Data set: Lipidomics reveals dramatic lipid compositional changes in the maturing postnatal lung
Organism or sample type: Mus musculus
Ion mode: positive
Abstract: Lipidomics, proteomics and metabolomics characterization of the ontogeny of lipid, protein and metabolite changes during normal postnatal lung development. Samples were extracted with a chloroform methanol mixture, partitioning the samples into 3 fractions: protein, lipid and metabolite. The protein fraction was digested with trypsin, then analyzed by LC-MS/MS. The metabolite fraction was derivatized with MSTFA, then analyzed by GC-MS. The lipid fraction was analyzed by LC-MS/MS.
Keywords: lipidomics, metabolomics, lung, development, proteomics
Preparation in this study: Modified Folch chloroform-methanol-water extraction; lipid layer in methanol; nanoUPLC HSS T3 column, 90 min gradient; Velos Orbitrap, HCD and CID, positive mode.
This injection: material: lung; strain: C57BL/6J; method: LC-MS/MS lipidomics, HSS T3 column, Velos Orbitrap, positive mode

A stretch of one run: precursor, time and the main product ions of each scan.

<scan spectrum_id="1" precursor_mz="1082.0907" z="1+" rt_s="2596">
<mz_values>573.0156 601.0103 1063.6488 1064.9485</mz_values>
<intensity_values>19 58 9 100</intensity_values>
</scan>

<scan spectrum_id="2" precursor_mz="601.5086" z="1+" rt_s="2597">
<mz_values>161.0165 175.0771 203.1705 204.1638 247.2407 263.1264 265.1680 269.2017 270.1474 271.2072 313.2041 314.2292 315.2090 319.1815 321.3080 368.2885 527.4955</mz_values>
<intensity_values>2 2 4 3 3 9 13 4 6 3 46 100 55 13 5 2 4</intensity_values>
</scan>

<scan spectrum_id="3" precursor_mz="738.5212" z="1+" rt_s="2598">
<mz_values>95.0850 98.9839 124.9988 155.0091 184.0718 185.0756 186.0763 211.0354</mz_values>
<intensity_values>3 2 2 11 100 11 6 3</intensity_values>
</scan>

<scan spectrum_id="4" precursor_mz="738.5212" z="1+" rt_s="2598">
<mz_values>183.9604 184.9861 186.0486 210.9180 301.1779 346.2449 360.2642 364.1683 375.2991 378.1761 449.2496 450.3190 478.5417 553.5446 584.5839 597.4683 602.5205 675.5671 688.0571 693.5430 720.4252 738.5150</mz_values>
<intensity_values>100 17 6 7 5 4 4 6 10 4 5 7 4 8 8 26 13 5 4 7 26 48</intensity_values>
</scan>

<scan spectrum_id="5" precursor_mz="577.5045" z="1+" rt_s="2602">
<mz_values>135.0169 149.0396 161.0824 163.0722 165.1140 238.2466 239.2274 240.1629 241.2357 246.1673 247.2426 263.2472 264.1770 265.2245 266.1646 319.2268 320.1906 321.1861 503.4856 521.4501 559.4055 577.5076</mz_values>
<intensity_values>4 3 4 5 3 3 10 9 4 6 3 12 21 10 4 8 19 19 11 4 3 100</intensity_values>
</scan>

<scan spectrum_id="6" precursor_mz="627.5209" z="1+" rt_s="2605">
<mz_values>203.1297 204.1480 269.1540 270.1587 271.1481 339.2421 340.2559 341.2286 609.5067</mz_values>
<intensity_values>5 3 6 7 3 40 87 100 2</intensity_values>
</scan>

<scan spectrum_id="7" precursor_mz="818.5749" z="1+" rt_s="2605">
<mz_values>91.0537 93.0692 95.0849 105.0691 109.1003 119.0847 124.9987 133.0999 184.0717 185.0752 195.0010 313.2715 314.2743 315.2779 601.5048</mz_values>
<intensity_values>4 3 6 3 5 4 6 4 100 4 2 11 11 5 5</intensity_values>
</scan>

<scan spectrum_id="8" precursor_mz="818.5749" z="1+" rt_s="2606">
<mz_values>183.9841 363.2489 575.5201 599.5569 600.5549 601.5178 602.2468 773.4597 800.6038</mz_values>
<intensity_values>4 5 6 15 30 100 4 2 5</intensity_values>
</scan>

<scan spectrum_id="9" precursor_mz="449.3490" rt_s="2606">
<mz_values>85.1177 86.1056 99.0977 100.0918 141.0900 142.1104 143.1086 150.0575 155.0017 193.0260 211.0823 289.0831 290.1346 291.1120 307.0970 308.1713 309.1383 313.3005 386.2759 404.2957 431.3071 432.4454</mz_values>
<intensity_values>32 15 21 12 70 58 16 5 5 6 4 23 51 54 13 48 70 100 6 5 17 4</intensity_values>
</scan>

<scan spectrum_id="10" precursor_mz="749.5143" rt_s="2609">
<mz_values>184.0332 185.0652 364.3571 365.3515 385.2169 386.2963 496.3398 497.3374 564.5829 566.5184 575.5236 576.6587 577.6362 608.6567 623.4968 651.6532 689.8018 690.5508 691.5194 692.3201 731.6571 732.5986</mz_values>
<intensity_values>100 15 25 11 13 12 19 31 6 7 8 13 73 13 15 6 8 35 10 5 46 5</intensity_values>
</scan>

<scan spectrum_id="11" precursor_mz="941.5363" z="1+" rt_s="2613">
<mz_values>194.9736 367.0448 575.5973 599.8960 653.5948 654.5861 769.6080 896.6841 905.7527 923.6638</mz_values>
<intensity_values>100 3 33 2 14 2 12 2 3 7</intensity_values>
</scan>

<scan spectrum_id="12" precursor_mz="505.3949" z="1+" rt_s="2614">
<mz_values>147.1553 160.0275 175.1653 180.0304 184.0719 249.0719 280.8677 283.1697 298.9986 336.3603 354.9847 402.3491 418.3511 421.4367 423.4370 444.2462 460.2500 486.7140 487.4870 488.4699 489.1329 489.9406</mz_values>
<intensity_values>11 9 12 14 13 18 21 17 17 17 22 44 27 14 22 23 65 56 100 39 14 21</intensity_values>
</scan>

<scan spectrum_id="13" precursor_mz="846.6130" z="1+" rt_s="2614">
<mz_values>100.1114 184.0718 313.2705 575.4991</mz_values>
<intensity_values>100 59 2 27</intensity_values>
</scan>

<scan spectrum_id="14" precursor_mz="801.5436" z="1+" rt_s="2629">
<mz_values>184.0436 203.0729 219.1098 560.4068 629.4767 728.3098 782.5481 783.7717 784.5085</mz_values>
<intensity_values>5 7 100 2 2 11 2 14 30</intensity_values>
</scan>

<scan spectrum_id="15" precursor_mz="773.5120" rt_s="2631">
<mz_values>183.9898 184.9583 313.3069 314.2060 344.3131 390.2376 588.4996 599.4951 600.5259 601.4802 619.5250 715.4298 755.5588 756.4908</mz_values>
<intensity_values>22 3 2 3 2 3 2 12 17 100 3 2 22 4</intensity_values>
</scan>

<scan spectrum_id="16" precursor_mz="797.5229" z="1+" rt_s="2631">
<mz_values>157.0994 171.1149 184.0718 185.0753 185.1314 199.1465 215.1804 227.1772 285.2552 295.2393 313.2515 313.2724 329.2459 341.2980 369.2761 387.2871 625.5154</mz_values>
<intensity_values>3 3 100 13 2 3 3 2 2 8 23 26 5 2 40 6 21</intensity_values>
</scan>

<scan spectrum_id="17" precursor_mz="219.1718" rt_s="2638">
<mz_values>69.0187 106.9229 135.1489 137.1453 145.1685 147.1738 149.1696 150.1932 159.0104 162.0627 163.1412 173.1663 177.0234 178.0108 191.1063 201.0807 202.1249 203.1284 204.0340</mz_values>
<intensity_values>3 2 15 3 50 3 9 3 5 34 49 9 4 2 11 35 18 100 4</intensity_values>
</scan>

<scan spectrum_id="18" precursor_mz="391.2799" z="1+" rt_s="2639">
<mz_values>113.0415 149.0231 167.0340 261.0543 279.1499 346.2230 373.3509 374.3029</mz_values>
<intensity_values>29 98 16 17 100 3 10 3</intensity_values>
</scan>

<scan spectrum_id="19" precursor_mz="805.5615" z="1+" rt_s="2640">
<mz_values>184.2011 207.0378 219.2088 220.2634 221.9028 230.9814 313.2654 387.4103 428.3129 524.3789 525.2310 575.6779 576.5385 588.4104 598.2180 599.4822 731.6066 745.4540 747.4567 749.6873 787.6879 788.6881</mz_values>
<intensity_values>53 9 26 29 8 98 12 9 10 34 28 100 61 26 13 15 8 9 8 11 41 10</intensity_values>
</scan>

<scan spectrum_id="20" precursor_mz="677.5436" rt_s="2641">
<mz_values>184.0718 185.0754 186.0761</mz_values>
<intensity_values>100 28 12</intensity_values>
</scan>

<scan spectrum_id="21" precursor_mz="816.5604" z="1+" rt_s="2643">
<mz_values>95.0848 109.1005 119.0847 124.9988 184.0718 185.0756 203.1782 313.2713 599.4983</mz_values>
<intensity_values>3 2 3 3 100 9 3 24 22</intensity_values>
</scan>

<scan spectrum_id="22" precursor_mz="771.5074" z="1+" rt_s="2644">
<mz_values>95.0849 109.1006 110.1043 112.0813 123.1152 176.9912 184.0716 195.0011 196.0042 197.0056 214.9964 215.8821 238.2343 265.2408 267.2763 269.2288 287.2328 313.2709 322.8387 577.5062 610.3280 734.3498</mz_values>
<intensity_values>6 4 3 3 3 5 39 100 20 16 3 3 2 2 2 4 3 7 3 10 3 2</intensity_values>
</scan>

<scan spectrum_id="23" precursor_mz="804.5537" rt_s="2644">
<mz_values>183.9731 184.9311 203.1131 204.1317 205.1796 219.0999 220.0703 221.0809 222.0720 523.1578 524.2033 562.2041 563.2635 575.5146 576.6432 619.5240 632.5226 730.5873 731.5122 785.3339 786.5624 787.5413</mz_values>
<intensity_values>48 9 4 7 3 96 100 42 8 5 12 4 4 66 4 5 10 9 16 5 51 88</intensity_values>
</scan>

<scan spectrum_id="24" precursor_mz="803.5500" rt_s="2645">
<mz_values>184.0718 185.0758 219.1725 220.1757 221.1795 577.4817</mz_values>
<intensity_values>100 12 32 21 5 2</intensity_values>
</scan>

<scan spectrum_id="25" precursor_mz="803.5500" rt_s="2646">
<mz_values>183.9713 185.0930 203.0815 204.0638 219.0500 220.0948 221.1003 418.2001 505.3509 523.1992 560.5190 562.2970 673.2319 674.3177 729.4866 730.5227 784.7639 785.6737 786.4830</mz_values>
<intensity_values>13 3 7 5 100 87 20 2 3 3 2 3 2 3 5 19 5 24 68</intensity_values>
</scan>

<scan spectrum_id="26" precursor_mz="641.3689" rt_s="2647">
<mz_values>175.1931 195.0111 281.1045 282.0177 283.0448 297.0800 298.1033 299.0287 300.0783 314.9517 355.0870 356.1069 371.1159 372.1016 373.1806 374.1592 553.5328 560.4434 595.3954 596.1725 597.1169 623.5894</mz_values>
<intensity_values>7 100 59 27 10 50 63 23 15 8 21 44 12 39 7 18 9 7 10 24 9 28</intensity_values>
</scan>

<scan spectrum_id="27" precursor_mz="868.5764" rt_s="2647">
<mz_values>184.0085 339.3642 387.3396 575.4500 584.3568 623.5570 624.5660 625.4455 683.6764 685.4047 808.5792 823.5541 850.6259</mz_values>
<intensity_values>100 3 3 13 5 2 16 2 7 2 5 2 4</intensity_values>
</scan>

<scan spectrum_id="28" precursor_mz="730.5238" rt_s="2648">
<mz_values>184.0089 184.9852 185.9964 337.2286 338.2299 590.5151 712.5171</mz_values>
<intensity_values>100 25 10 10 13 2 18</intensity_values>
</scan>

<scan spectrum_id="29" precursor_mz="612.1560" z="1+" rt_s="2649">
<mz_values>117.9257 120.0331 137.1618 149.0434 221.0831 223.0618 225.0409 233.8035 240.0521 246.0462 281.0485 285.0062 287.0063 297.0804 299.0591 355.0670 356.0709 357.0650 420.9894 459.6945 575.4590 576.4934</mz_values>
<intensity_values>3 3 3 5 5 71 18 3 3 3 40 19 3 4 74 100 5 11 4 3 3 5</intensity_values>
</scan>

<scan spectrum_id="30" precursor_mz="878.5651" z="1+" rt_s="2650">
<mz_values>184.0563 184.8395 478.4000 494.4045 575.5281 576.7115 577.4424 579.7085 599.4104 607.6069 618.5573 679.8090 706.5983 780.6289 781.6566 815.7570 819.6747 820.6367 834.5775 844.5920 860.6029 861.5726</mz_values>
<intensity_values>21 10 13 18 85 13 14 11 12 15 14 19 24 17 9 12 9 21 16 9 100 28</intensity_values>
</scan>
